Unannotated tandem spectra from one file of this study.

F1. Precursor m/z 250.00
42.000=26
54.000=26
56.000=35
74.000=20
84.000=32
98.000=41
136.000=29
200.000=100

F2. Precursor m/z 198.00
41.000=45
43.000=64
47.000=58
55.000=63
57.000=82
59.000=57
71.000=100
72.000=67
73.000=74
74.000=76
75.000=50
100.000=61
117.000=62
148.000=43

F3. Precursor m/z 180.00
68.000=100
79.000=4
82.000=95
84.000=94

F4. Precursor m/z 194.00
41.000=90
55.000=42
59.000=30
83.000=27
84.000=30
85.000=63
87.000=100
99.000=100
111.000=15
113.000=52
115.000=88
116.000=93
143.000=76
144.000=81

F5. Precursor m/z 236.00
47.000=5
55.000=6
59.000=5
82.000=100
83.000=5
84.000=100
101.000=6
112.000=5
113.000=6
114.000=6
129.000=6
157.000=5
158.000=5
186.000=5

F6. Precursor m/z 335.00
43.000=100
82.000=96
102.000=98
109.000=8
122.000=7
167.000=7
168.000=8
183.000=8
212.000=7
225.000=8
226.000=8
227.000=8
254.000=8
285.000=10

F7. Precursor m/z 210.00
43.000=5
44.000=100
47.000=98
55.000=5
57.000=7
69.000=100
70.000=8
71.000=9
82.000=95
85.000=10
98.000=6
114.000=5
129.000=8
132.000=89

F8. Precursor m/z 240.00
43.000=100
70.000=7
84.000=8
87.000=8
112.000=8
113.000=8
114.000=7
128.000=7
132.000=6
144.000=10
157.000=7
188.000=9
189.000=9
190.000=10

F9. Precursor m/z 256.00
43.000=100
99.000=12
110.000=11
111.000=12
112.000=13
113.000=13
125.000=13
158.000=12
163.000=11
175.000=11
191.000=14
192.000=15
203.000=11
206.000=17

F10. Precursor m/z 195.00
44.000=100
47.000=5
68.000=100
75.000=4
79.000=4
84.000=94
85.000=100
87.000=4
99.000=4
116.000=4

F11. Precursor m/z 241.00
43.000=100
55.000=4
68.000=5
70.000=7
98.000=6
99.000=6
142.000=5
143.000=5
191.000=14

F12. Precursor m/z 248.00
69.000=71
70.000=81
82.000=81
84.000=100
85.000=79
111.000=67
114.000=67
128.000=86
129.000=88
140.000=63
141.000=80
142.000=92
171.000=93
198.000=79

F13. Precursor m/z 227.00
43.000=99
44.000=100
56.000=6
57.000=7
67.000=5
68.000=6
69.000=100
83.000=9
85.000=6
115.000=6
128.000=7
143.000=9
160.000=6
177.000=9

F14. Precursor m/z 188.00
43.000=99
46.000=98
47.000=98
49.000=100
82.000=97
84.000=96
86.000=95
90.000=91
114.000=94
118.000=91
119.000=92
125.000=88
127.000=88
136.000=88

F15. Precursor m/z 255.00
43.000=100
69.000=100
99.000=8
101.000=10
112.000=7
126.000=9
128.000=8
129.000=9
142.000=9
170.000=8
191.000=14
202.000=11
203.000=11
204.000=11

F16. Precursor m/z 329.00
43.000=99
44.000=98
45.000=99
46.000=100
49.000=100
58.000=100
70.000=7
98.000=99
128.000=7
174.000=8
175.000=8
218.000=6
232.000=8
279.000=7

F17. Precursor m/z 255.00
43.000=100
58.000=7
70.000=7
74.000=6
86.000=6
102.000=5
115.000=6
146.000=8
161.000=7
173.000=7
174.000=8
190.000=7
191.000=14
205.000=6

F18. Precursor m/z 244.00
43.000=99
45.000=99
46.000=100
57.000=99
58.000=100
74.000=99
85.000=98
86.000=99
99.000=100
100.000=99
101.000=100
104.000=100
116.000=100
118.000=100

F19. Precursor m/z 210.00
43.000=99
44.000=100
46.000=97
57.000=7
58.000=7
63.000=96
82.000=95
83.000=95
84.000=94
102.000=5
105.000=7
115.000=7
127.000=5
160.000=6

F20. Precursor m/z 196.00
41.000=43
42.000=56
54.000=56
55.000=70
56.000=82
57.000=88
67.000=48
83.000=100
95.000=41
101.000=79
103.000=63
127.000=82
128.000=83
146.000=72

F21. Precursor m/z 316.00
44.000=5
46.000=97
56.000=5
57.000=6
68.000=5
70.000=7
80.000=5
82.000=95
95.000=6
97.000=8
114.000=5
141.000=6
142.000=7
266.000=100

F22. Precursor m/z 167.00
41.000=57
42.000=68
43.000=80
45.000=49
55.000=79
57.000=48
59.000=72
69.000=49
73.000=93
74.000=100
75.000=63
101.000=86
117.000=78

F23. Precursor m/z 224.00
44.000=5
56.000=7
57.000=7
58.000=7
71.000=9
82.000=100
84.000=100
85.000=11
102.000=6
103.000=6
115.000=7
130.000=5
147.000=5
148.000=5

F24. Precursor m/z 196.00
43.000=100
58.000=4
66.000=5
75.000=4
76.000=5
116.000=5
117.000=6
118.000=6
137.000=4
144.000=4
146.000=6

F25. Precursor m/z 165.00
42.000=69
44.000=100
56.000=27
59.000=26
88.000=77
89.000=77
115.000=53

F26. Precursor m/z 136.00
55.000=51
56.000=80
57.000=100
59.000=39
85.000=84
86.000=88

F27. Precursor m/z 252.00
43.000=100
71.000=5
72.000=5
88.000=5
102.000=7
117.000=5
131.000=7
132.000=7
155.000=6
158.000=6
159.000=6
174.000=5
175.000=6
176.000=6

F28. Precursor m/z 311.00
82.000=100
102.000=7
131.000=7
159.000=7
160.000=8
161.000=8
173.000=8
188.000=7
189.000=8
190.000=8
216.000=7
217.000=7
218.000=8
233.000=7

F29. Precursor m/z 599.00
46.000=97
57.000=7
68.000=100
84.000=94
89.000=6
101.000=6
113.000=6
131.000=7
159.000=6
173.000=8
175.000=6
189.000=7
190.000=8
549.000=17

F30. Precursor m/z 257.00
68.000=100
71.000=5
79.000=4
82.000=95
84.000=94
86.000=94
88.000=5
99.000=4
113.000=6
